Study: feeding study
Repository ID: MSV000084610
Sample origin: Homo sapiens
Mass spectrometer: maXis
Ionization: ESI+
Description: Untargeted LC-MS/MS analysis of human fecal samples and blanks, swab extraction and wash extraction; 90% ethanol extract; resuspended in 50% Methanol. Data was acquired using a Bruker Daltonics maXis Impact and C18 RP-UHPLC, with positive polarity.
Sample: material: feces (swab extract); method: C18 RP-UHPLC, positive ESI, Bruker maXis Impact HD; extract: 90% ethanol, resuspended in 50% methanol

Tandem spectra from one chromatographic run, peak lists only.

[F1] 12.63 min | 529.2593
123.041:100 209.077:73 197.078:73 181.083:67 137.057:54 195.098:53 267.119:52 255.119:49 237.111:49 193.082:40 283.114:40 211.094:29 251.126:28 223.094:28 183.060:27 529.263:27 271.117:27 527.261:25 295.153:25 235.130:23 253.140:21 329.158:21

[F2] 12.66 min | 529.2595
209.078:100 123.042:97 267.120:96 181.082:61 197.077:59 255.121:48 137.057:39 195.098:36 529.260:34 283.113:32 269.133:32 265.102:31 165.053:31 193.082:30 237.109:30 527.281:30 251.127:29 121.062:28 223.094:25 329.156:23 179.068:23 183.060:22

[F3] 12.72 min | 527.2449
123.041:100 209.078:66 237.108:58 181.083:57 137.057:55 283.116:50 223.093:47 267.121:47 255.119:44 197.077:41 195.099:34 525.269:29 179.067:28 221.116:28 251.124:27 295.149:26 323.146:25 179.104:25 281.135:25 293.169:22 193.083:22 183.065:20

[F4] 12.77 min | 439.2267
123.041:100 237.110:95 209.078:85 193.082:59 235.130:58 181.082:55 197.078:53 437.218:52 439.229:49 121.062:48 179.068:43 255.120:43 177.088:42 251.124:38 195.099:36 223.095:35 163.071:35 267.120:34 137.057:32 277.143:31 283.116:30 253.103:30

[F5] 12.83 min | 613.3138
123.041:100 329.157:72 237.109:60 181.083:58 255.120:48 295.150:43 209.078:43 197.079:43 195.098:41 311.147:40 341.154:38 253.102:34 137.058:34 613.318:33 267.120:31 193.084:31 313.162:29 611.309:28 309.132:28 309.168:28 293.135:28 323.147:27

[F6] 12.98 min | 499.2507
181.084:100 123.041:94 237.109:75 255.121:74 209.078:69 235.130:68 195.099:47 177.089:46 197.079:43 137.056:42 223.095:41 251.125:40 179.068:39 499.251:38 193.083:37 295.151:36 293.137:36 183.062:34 211.093:34 253.104:30 309.165:30 497.254:29

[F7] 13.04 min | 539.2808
123.041:100 181.083:74 237.111:72 209.078:50 267.119:46 177.088:45 193.084:45 137.057:45 539.285:42 282.281:41 223.093:41 295.152:40 251.125:40 179.068:39 537.299:39 195.100:37 255.121:36 293.135:36 221.113:35 537.254:33 265.105:30 293.172:29

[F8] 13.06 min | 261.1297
261.129:100 259.121:11 109.064:6

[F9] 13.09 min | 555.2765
181.084:100 123.041:96 209.078:72 251.124:71 237.110:69 311.146:63 137.057:62 197.077:60 295.151:56 552.638:56 295.114:55 309.168:53 553.295:51 193.083:50 195.098:48 267.120:48 223.095:47 255.122:46 179.104:41 309.128:40 235.130:39 179.067:38

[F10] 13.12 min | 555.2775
123.042:100 181.084:78 237.111:76 209.079:55 137.057:47 197.077:47 195.100:46 555.277:43 552.638:43 295.154:42 193.083:40 553.294:40 311.145:35 309.168:32 179.069:30 179.104:28 235.131:28 295.116:27 267.120:26 251.127:26 183.061:26 223.094:26

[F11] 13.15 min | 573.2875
123.041:100 181.083:94 197.079:89 329.156:67 255.122:57 195.099:49 571.307:47 573.291:47 209.078:46 237.109:45 137.056:43 267.121:42 295.152:40 313.161:39 239.126:39 223.094:36 311.145:35 253.105:30 235.131:29 211.092:28 383.204:25 177.087:24
